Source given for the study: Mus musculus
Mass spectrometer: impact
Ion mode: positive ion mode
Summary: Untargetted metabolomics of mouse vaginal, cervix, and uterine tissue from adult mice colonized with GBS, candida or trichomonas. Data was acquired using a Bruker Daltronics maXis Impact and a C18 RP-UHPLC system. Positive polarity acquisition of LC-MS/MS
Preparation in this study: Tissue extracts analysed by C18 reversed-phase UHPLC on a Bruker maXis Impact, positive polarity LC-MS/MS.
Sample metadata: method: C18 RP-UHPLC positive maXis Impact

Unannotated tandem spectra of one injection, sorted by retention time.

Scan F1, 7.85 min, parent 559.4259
261.1517(0.02),
277.1452(0.01),
441.3241(0.01),
517.3430(0.01),
556.3427(0.01),
556.3966(0.02),
557.3605(0.04),
557.4088(0.15),
557.8604(0.01),
559.4247(1.00)

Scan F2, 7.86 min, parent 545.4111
117.0929(0.01),
175.1370(0.01),
389.2618(0.01),
447.3075(0.01),
505.3379(0.01),
542.3711(0.01),
542.4216(0.01),
543.3435(0.02),
543.3842(0.03),
545.4112(1.00)

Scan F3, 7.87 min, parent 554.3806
109.1028(0.01),
133.0883(0.03),
327.2079(0.02),
455.3808(0.01),
505.3416(0.01),
517.3245(0.01),
551.3875(0.12),
551.8823(0.01),
552.3890(0.04),
554.3824(1.00)

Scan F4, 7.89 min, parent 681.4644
90.9786(0.01),
193.1256(0.01),
613.4201(0.03),
615.4195(0.01),
647.4427(0.01),
677.4948(0.03),
678.4934(0.30),
679.4514(0.12),
679.4870(0.11),
681.4653(1.00)

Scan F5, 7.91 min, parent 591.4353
411.3688(1.00),
412.3724(0.32),
413.3761(0.06),
429.3802(0.04),
589.4377(0.43),
591.4429(0.03)

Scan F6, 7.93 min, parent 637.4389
633.4681(0.04),
634.4682(0.59),
635.4304(0.11),
635.4686(0.15),
637.4374(1.00)

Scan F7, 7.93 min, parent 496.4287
89.0608(0.06),
133.0884(0.08),
177.1153(0.04),
283.1823(0.05),
441.2176(0.04),
449.3443(0.05),
450.3486(0.04),
477.3372(0.03),
493.3357(1.00),
494.3393(0.47)

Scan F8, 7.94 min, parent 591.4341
411.3687(1.00),
412.3719(0.34),
413.3775(0.04),
429.3805(0.03),
589.4370(0.50),
591.4373(0.04)

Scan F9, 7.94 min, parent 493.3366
89.0628(0.02),
133.0883(0.02),
177.1149(0.02),
283.1807(0.02),
307.1173(0.02),
363.1691(0.02),
449.3099(0.07),
450.3137(0.03),
491.3412(0.25),
493.3367(1.00)

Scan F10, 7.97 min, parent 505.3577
156.0773(0.01),
186.0891(0.01),
199.1003(0.01),
337.1660(0.02),
377.2004(0.01),
501.3794(0.01),
502.3864(0.16),
503.3435(0.03),
503.3890(0.07),
505.3577(1.00)

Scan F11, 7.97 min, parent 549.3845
381.1945(0.01),
421.2304(0.01),
479.3556(0.01),
545.4110(0.01),
546.2986(0.01),
546.4139(0.34),
547.3687(0.11),
547.4153(0.09),
549.3847(1.00)

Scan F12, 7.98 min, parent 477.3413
251.0518(0.12),
307.1130(0.08),
308.1201(0.02),
363.1793(0.10),
364.1842(0.02),
447.3108(0.02),
448.3159(0.01),
474.3501(0.01),
475.3370(0.03),
477.3416(1.00)

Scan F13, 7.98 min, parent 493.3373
363.1788(0.03),
383.1378(0.03),
429.3446(0.04),
439.2010(0.03),
441.2173(0.03),
449.3081(0.15),
450.3119(0.08),
451.3234(0.04),
491.3398(0.35),
493.3362(1.00)

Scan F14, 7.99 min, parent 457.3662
133.1035(0.07),
135.1186(0.06),
149.1361(0.06),
175.1515(0.08),
215.1453(0.06),
421.3533(0.55),
422.3559(0.17),
437.3492(0.18),
439.3633(0.21),
455.3591(1.00)

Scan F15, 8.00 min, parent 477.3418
251.0519(0.15),
252.0571(0.02),
307.1147(0.27),
308.1199(0.03),
363.1799(0.20),
364.1811(0.04),
447.3148(0.03),
474.3446(0.02),
475.3449(0.09),
477.3407(1.00)

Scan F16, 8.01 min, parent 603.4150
125.0987(0.02),
137.1015(0.02),
365.1407(0.02),
483.3750(0.02),
505.3617(0.06),
600.3607(0.04),
600.4305(0.12),
601.4368(0.25),
601.8801(0.03),
603.4200(1.00)

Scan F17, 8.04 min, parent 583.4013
117.0916(0.01),
133.0878(0.01),
175.1372(0.01),
184.0771(0.01),
317.1804(0.01),
483.3840(0.02),
580.3862(0.02),
580.4330(0.01),
581.3995(0.04),
583.4025(1.00)

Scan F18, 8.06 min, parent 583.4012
117.0912(0.01),
133.0881(0.01),
175.1372(0.01),
317.1728(0.01),
447.2981(0.01),
483.3776(0.01),
558.0300(0.01),
580.3866(0.01),
581.4036(0.02),
583.4028(1.00)

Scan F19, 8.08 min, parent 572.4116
99.0815(0.07),
117.0931(0.14),
175.1372(0.10),
233.1760(0.10),
255.1641(0.07),
447.2992(0.18),
505.3418(0.13),
563.3829(0.12),
569.4100(1.00),
570.4154(0.40)

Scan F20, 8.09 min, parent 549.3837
223.1389(0.03),
493.3315(0.04),
511.3497(0.04),
546.3627(0.11),
546.4156(0.26),
546.8676(0.06),
547.3033(0.03),
547.3684(0.64),
547.4116(0.18),
549.3829(1.00)

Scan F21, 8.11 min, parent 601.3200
179.0708(0.11),
259.0381(0.10),
315.1013(0.32),
471.1828(0.10),
499.2504(0.09),
501.2639(0.05),
527.2461(0.14),
545.2545(0.17),
599.4210(0.11),
601.3198(1.00)

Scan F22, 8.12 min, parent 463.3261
123.1236(0.01),
125.0607(0.01),
147.1212(0.01),
161.1339(0.02),
261.1458(0.01),
443.3524(0.01),
461.3314(0.19),
463.3256(1.00)

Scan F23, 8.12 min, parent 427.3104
81.0703(0.04),
97.1066(0.04),
121.1046(0.05),
133.1043(0.05),
147.1192(0.06),
157.1054(0.05),
159.1228(0.05),
176.1546(0.04),
425.3043(0.12),
427.3116(1.00)

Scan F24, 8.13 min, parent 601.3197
179.0709(0.13),
259.0385(0.16),
315.1017(0.41),
316.1053(0.06),
471.1822(0.10),
499.2509(0.12),
501.2645(0.05),
527.2453(0.17),
545.2563(0.17),
601.3204(1.00)

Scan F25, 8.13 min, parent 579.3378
162.9817(0.09),
180.9921(0.46),
199.0034(0.09),
219.0085(0.10),
235.0040(0.32),
237.0560(0.09),
244.9881(0.19),
262.9993(1.00),
264.0030(0.10),
319.0614(0.12)

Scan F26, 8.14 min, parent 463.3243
95.0873(0.02),
275.2804(0.03),
460.2904(0.03),
461.3268(0.24),
463.3252(1.00)

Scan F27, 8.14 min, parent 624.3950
262.9996(0.03),
476.0002(0.02),
477.9964(0.04),
540.0134(0.10),
558.0242(0.04),
622.0379(1.00)

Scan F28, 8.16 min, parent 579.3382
162.9811(0.09),
180.9924(0.52),
199.0040(0.09),
216.9934(0.12),
235.0038(0.36),
237.0564(0.09),
244.9885(0.19),
262.9994(1.00),
264.0028(0.09),
319.0632(0.12)

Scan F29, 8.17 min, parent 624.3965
262.9991(0.04),
476.0001(0.02),
477.9952(0.04),
540.0129(0.10),
558.0236(0.04),
622.0375(1.00)

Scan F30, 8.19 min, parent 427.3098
81.0737(0.06),
107.0863(0.07),
119.0865(0.07),
147.1206(0.09),
149.1344(0.06),
159.1197(0.10),
185.1356(0.08),
411.3607(0.09),
425.3106(0.12),
427.3078(1.00)
